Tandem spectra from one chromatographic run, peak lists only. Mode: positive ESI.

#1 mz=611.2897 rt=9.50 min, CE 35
(195.147,118)
(366.340,124)
(397.282,383)
(398.283,956)
(399.346,185)
(437.181,115)
(448.232,396)
(449.275,999)
(450.337,164)
(578.278,279)

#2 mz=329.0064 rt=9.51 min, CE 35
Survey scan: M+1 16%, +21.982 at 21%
(175.203,159)
(251.008,483)
(252.905,999)
(268.977,338)
(283.087,333)
(285.018,208)
(287.958,848)
(293.009,134)
(310.388,156)
(311.197,274)

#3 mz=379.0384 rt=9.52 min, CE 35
(309.962,335)
(310.963,999)

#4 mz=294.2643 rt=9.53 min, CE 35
(249.117,999)
(250.121,43)
(275.906,56)

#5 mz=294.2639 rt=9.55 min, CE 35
(248.009,85)
(249.098,999)
(265.760,53)
(275.947,50)

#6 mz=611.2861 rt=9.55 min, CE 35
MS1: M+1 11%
(195.087,109)
(366.266,112)
(369.212,110)
(397.284,389)
(398.293,950)
(399.270,222)
(448.138,388)
(449.199,999)
(450.252,259)
(578.256,269)

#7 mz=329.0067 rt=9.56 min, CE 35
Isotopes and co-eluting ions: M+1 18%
(175.053,202)
(176.835,139)
(250.915,636)
(252.957,999)
(268.999,310)
(283.074,286)
(285.047,280)
(286.035,135)
(288.039,962)
(310.994,581)

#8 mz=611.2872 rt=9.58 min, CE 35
(195.062,127)
(366.232,119)
(397.204,482)
(398.208,954)
(399.267,198)
(437.239,137)
(448.180,457)
(449.216,999)
(450.240,216)
(578.188,315)

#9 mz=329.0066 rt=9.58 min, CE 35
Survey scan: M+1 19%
(175.038,135)
(176.855,90)
(187.163,140)
(250.953,379)
(252.943,999)
(268.906,167)
(283.080,333)
(285.069,294)
(287.970,914)
(311.220,279)

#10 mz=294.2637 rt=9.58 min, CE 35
(249.031,999)

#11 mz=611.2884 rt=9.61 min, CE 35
(195.105,131)
(366.270,116)
(397.243,420)
(398.233,999)
(399.258,152)
(437.215,120)
(448.250,443)
(449.228,966)
(450.212,182)
(578.293,293)

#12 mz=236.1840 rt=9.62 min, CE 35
(86.086,999)
(87.094,566)
(166.106,294)

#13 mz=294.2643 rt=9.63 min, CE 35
(249.012,999)

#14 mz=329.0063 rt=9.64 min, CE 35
(175.077,151)
(177.035,148)
(250.975,372)
(252.961,999)
(268.992,199)
(283.048,336)
(285.161,257)
(287.919,672)
(301.046,137)
(311.119,405)

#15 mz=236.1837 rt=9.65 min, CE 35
(151.157,88)
(166.042,999)
(190.105,47)
(221.142,59)

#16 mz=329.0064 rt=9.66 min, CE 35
(175.119,138)
(176.988,173)
(251.090,325)
(252.964,999)
(269.004,271)
(283.152,360)
(285.049,253)
(286.164,127)
(287.936,644)
(311.109,287)

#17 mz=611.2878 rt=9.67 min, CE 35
(195.129,152)
(366.202,135)
(397.279,476)
(398.228,985)
(399.214,177)
(437.169,134)
(448.198,456)
(449.199,999)
(450.264,171)
(578.249,356)

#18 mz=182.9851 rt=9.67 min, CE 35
(141.991,999)

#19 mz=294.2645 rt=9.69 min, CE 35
(249.042,999)

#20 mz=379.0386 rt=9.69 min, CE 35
(310.049,377)
(310.962,999)

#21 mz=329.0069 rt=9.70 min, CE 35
(175.007,211)
(187.167,147)
(251.058,456)
(252.927,741)
(269.048,256)
(282.962,173)
(285.003,151)
(287.948,999)
(301.034,121)
(310.886,304)

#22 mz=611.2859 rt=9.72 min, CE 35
(195.131,133)
(366.224,124)
(397.220,397)
(398.239,999)
(399.183,157)
(437.132,136)
(448.159,445)
(449.198,934)
(450.201,181)
(578.235,323)

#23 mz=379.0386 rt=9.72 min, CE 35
(310.061,395)
(310.947,999)

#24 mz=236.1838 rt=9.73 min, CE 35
(86.114,999)
(166.136,439)

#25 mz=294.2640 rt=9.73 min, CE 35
(249.003,999)

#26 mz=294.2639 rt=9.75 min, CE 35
(248.090,67)
(249.077,999)
(276.042,49)

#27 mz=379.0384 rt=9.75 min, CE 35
(309.991,317)
(310.968,999)

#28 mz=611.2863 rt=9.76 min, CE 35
(195.022,158)
(366.279,108)
(397.302,450)
(398.252,951)
(399.291,219)
(437.188,151)
(448.235,408)
(449.235,999)
(450.222,260)
(578.313,295)

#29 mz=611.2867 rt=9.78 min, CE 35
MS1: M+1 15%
(195.078,131)
(366.248,124)
(397.258,421)
(398.274,879)
(399.296,182)
(437.157,129)
(448.215,429)
(449.237,999)
(450.387,187)
(578.221,293)

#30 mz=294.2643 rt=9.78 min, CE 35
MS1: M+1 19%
(248.167,90)
(249.077,999)
(276.005,41)

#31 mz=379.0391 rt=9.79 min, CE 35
(309.969,367)
(310.946,999)

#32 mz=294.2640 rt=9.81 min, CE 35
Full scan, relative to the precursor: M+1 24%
(249.094,999)

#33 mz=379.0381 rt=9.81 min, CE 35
(310.102,389)
(311.024,999)

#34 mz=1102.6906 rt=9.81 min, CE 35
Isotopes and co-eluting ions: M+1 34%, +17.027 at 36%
(339.036,135)
(485.196,147)
(486.155,214)
(607.462,144)
(647.322,290)
(648.360,236)
(665.247,745)
(666.335,999)
(1044.407,299)
(1084.694,373)

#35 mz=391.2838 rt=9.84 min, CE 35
(149.090,999)
(166.965,294)
(279.012,290)
(372.967,93)

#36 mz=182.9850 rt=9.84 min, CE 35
(141.941,999)

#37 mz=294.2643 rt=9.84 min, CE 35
(249.006,999)

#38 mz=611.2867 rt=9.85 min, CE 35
(195.116,140)
(366.227,119)
(397.269,477)
(398.275,999)
(399.339,159)
(437.161,127)
(448.271,498)
(449.200,867)
(450.231,179)
(578.242,364)

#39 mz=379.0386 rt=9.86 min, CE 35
(310.134,432)
(311.030,999)

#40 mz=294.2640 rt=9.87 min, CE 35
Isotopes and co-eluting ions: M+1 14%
(249.012,999)

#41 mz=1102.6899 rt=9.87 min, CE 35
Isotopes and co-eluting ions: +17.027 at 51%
(485.332,153)
(486.242,245)
(607.348,109)
(608.330,138)
(647.519,231)
(648.381,266)
(665.260,925)
(666.436,999)
(1044.566,253)
(1084.670,491)

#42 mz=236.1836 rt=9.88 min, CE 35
(86.111,999)
(166.092,442)

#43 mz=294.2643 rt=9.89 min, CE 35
(247.938,54)
(249.090,999)
(275.947,50)

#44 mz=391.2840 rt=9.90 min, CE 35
(148.999,999)
(166.998,252)
(278.895,276)
(373.040,109)

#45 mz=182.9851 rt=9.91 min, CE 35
(141.925,999)

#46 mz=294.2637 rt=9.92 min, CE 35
(249.030,999)

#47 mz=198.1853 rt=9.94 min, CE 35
(81.102,459)
(93.067,472)
(97.125,999)
(125.060,237)
(128.167,350)
(154.128,114)
(157.080,86)
(170.172,131)
(180.104,865)
(181.135,114)

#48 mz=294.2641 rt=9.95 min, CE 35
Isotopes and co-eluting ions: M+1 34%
(249.027,999)

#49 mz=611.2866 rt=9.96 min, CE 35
(195.040,160)
(397.295,438)
(398.252,902)
(399.255,201)
(437.214,129)
(448.230,406)
(449.219,999)
(450.269,227)
(578.227,321)
(579.319,116)

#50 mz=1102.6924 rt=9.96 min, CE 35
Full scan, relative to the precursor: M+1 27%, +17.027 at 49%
(485.454,144)
(486.385,135)
(607.289,126)
(647.343,121)
(648.385,309)
(665.316,682)
(666.333,999)
(892.251,119)
(1044.545,197)
(1084.745,352)

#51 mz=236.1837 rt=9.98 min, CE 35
(151.149,121)
(166.167,999)
(180.195,42)
(190.099,42)
(218.052,57)
(221.098,53)

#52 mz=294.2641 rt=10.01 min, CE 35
(248.154,122)
(249.104,999)
(275.942,65)

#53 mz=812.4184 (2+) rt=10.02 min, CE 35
(666.601,139)
(680.232,181)
(681.079,465)
(723.201,113)
(736.733,262)
(737.562,999)
(788.787,146)
(789.534,133)
(1165.548,103)
(1166.540,147)

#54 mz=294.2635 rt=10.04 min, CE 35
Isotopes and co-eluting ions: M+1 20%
(249.063,999)

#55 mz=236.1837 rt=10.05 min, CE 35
(151.084,90)
(166.177,999)
(179.810,72)
(190.020,49)
(194.940,43)
(218.061,75)

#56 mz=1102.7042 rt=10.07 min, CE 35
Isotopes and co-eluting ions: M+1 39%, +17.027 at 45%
(485.318,124)
(486.245,197)
(607.357,102)
(647.304,183)
(648.374,192)
(665.276,566)
(666.314,999)
(1044.479,265)
(1084.088,92)
(1084.715,366)

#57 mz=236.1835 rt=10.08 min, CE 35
(151.152,59)
(166.090,999)
(180.129,44)
(190.098,48)
(194.963,41)
(221.014,52)

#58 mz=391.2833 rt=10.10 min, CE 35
(149.088,999)
(167.004,179)
(278.920,229)
(372.976,45)

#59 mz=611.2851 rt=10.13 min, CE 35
(195.082,111)
(369.226,117)
(397.267,425)
(398.240,947)
(399.164,206)
(437.257,120)
(448.209,413)
(449.218,999)
(450.217,230)
(578.229,290)

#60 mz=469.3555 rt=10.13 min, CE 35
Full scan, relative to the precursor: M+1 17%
(306.901,164)
(335.195,304)
(377.029,188)
(396.832,400)
(409.167,156)
(422.698,495)
(427.881,233)
(445.985,177)
(451.054,999)
(452.938,158)

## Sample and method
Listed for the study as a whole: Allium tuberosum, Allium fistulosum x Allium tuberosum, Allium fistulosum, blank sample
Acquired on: LTQ-FT (Thermo Fisher Scientific)
Run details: organism: Allium tuberosum; cultivar: Kinumidori; tissue: leaf
Project: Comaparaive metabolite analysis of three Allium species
